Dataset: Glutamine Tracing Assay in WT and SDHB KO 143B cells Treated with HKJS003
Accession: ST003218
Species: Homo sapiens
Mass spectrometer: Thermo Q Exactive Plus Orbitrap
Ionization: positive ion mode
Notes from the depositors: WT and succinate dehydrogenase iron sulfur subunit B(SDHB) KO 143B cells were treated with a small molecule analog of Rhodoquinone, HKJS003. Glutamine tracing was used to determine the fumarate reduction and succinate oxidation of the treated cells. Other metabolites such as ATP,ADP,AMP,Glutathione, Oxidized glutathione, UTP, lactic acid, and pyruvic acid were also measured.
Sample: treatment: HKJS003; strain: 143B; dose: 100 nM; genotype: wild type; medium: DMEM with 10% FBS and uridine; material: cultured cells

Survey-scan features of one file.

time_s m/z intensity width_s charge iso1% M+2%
469 385.004 9.8e4 10 - - -
469 193.095 9.5e4 7 - - -
469 212.064 9.4e4 9 - - -
469 216.981 9.0e4 7 - - -
469 281.030 8.6e4 7 - - -
469 102.052 8.1e4 9 - - -
469 216.065 7.7e4 7 - - -
469 406.079 7.2e4 7 - - -
469 95.086 6.5e4 17 - - -
469 156.150 6.5e4 11 - - -
469 230.046 5.4e4 19 - - -
470 84.045 4.9e5 11 - - -
470 214.067 4.6e5 11 - - -
470 225.173 4.6e5 31 - - -
470 246.181 4.3e5 9 - - -
470 125.071 3.9e5 19 - - -
470 176.092 3.8e5 13 - - -
470 142.048 3.7e5 10 - - -
470 164.067 3.6e5 30 - - -
470 229.118 3.4e5 14 - - -
470 401.214 2.6e5 13 - - -
470 198.043 2.4e5 10 - - -
470 98.061 2.3e5 13 - - -
470 330.097 2.2e5 9 - - -
470 308.115 1.5e5 10 - - -
470 317.025 1.3e5 11 - - -
470 190.107 1.3e5 19 - - -
470 206.991 1.3e5 9 - - -
470 173.041 1.2e5 9 - - -
470 139.988 1.1e5 11 - - -
470 89.108 9.9e4 9 - - -
470 115.087 9.3e4 13 - - -
470 286.140 8.8e4 7 - - -
470 219.027 8.8e4 9 - - -
470 89.072 8.5e4 11 - - -
470 142.134 7.2e4 11 - - -
470 488.179 6.7e4 7 - - -
470 318.023 6.5e4 7 - - -
470 296.042 6.2e4 9 - - -
470 228.171 6.0e4 20 - - -
470 159.077 5.0e4 9 - - -
470 212.212 4.6e4 35 - - -
472 146.081 4.8e5 14 - - -
472 161.092 3.7e5 11 - - -
472 219.134 3.5e5 9 - - -
472 214.012 2.9e5 10 - - -
472 407.076 2.6e5 9 - - -
472 196.064 2.5e5 9 - - -
472 390.105 2.3e5 9 - - -
472 143.082 2.1e5 11 - - -
472 216.008 1.9e5 9 - - -
472 436.084 1.9e5 9 - - -
472 157.989 1.4e5 10 - - -
472 124.041 1.3e5 14 - - -
472 261.093 1.3e5 9 - - -
472 416.097 1.2e5 6 - - -
472 253.013 7.0e4 9 - - -
472 82.066 6.1e4 22 - - -
472 116.127 4.5e4 14 - - -
473 414.102 2.9e5 9 - - -
473 251.017 2.9e5 9 - - -
473 138.066 2.8e5 11 - - -
473 666.133 2.2e5 11 - - -
473 75.058 2.0e5 20 - - -
473 180.062 1.8e5 13 - - -
473 332.147 1.5e5 6 - - -
473 139.018 1.4e5 13 - - -
473 295.044 1.2e5 11 - - -
473 147.169 1.2e5 13 - - -
473 217.067 1.1e5 9 - - -
473 179.037 9.1e4 9 - - -
473 156.981 8.3e4 10 - - -
473 157.097 7.8e4 10 - - -
473 126.128 6.2e4 63 - - -
474 120.062 3.3e5 14 - - -
474 144.138 2.4e5 105 - - -
474 309.129 2.3e5 9 - - -
474 112.112 1.8e5 17 - - -
474 146.980 1.7e5 9 - - -
474 157.074 1.6e5 7 - - -
474 375.199 1.5e5 10 - - -
474 96.056 1.1e5 6 - - -
474 203.223 1.1e5 14 - - -
474 373.208 9.7e4 9 - - -
476 468.141 3.8e5 9 - - -
476 178.059 3.3e5 7 - - -
476 399.138 2.9e5 9 - - -
476 284.080 2.5e5 16 - - -
476 111.075 2.1e5 11 - - -
476 338.051 1.6e5 4 - - -
476 93.045 1.5e5 7 - - -
477 491.180 5.0e5 11 - - -
477 125.038 1.6e5 11 - - -
479 258.081 3.1e5 6 - - -
479 154.059 2.2e5 10 - - -
479 165.051 1.6e5 9 - - -
479 99.056 1.3e5 7 - - -
480 159.149 2.3e5 36 - - -
482 132.126 5.3e5 14 - - -
482 537.697 3.4e5 9 - - -
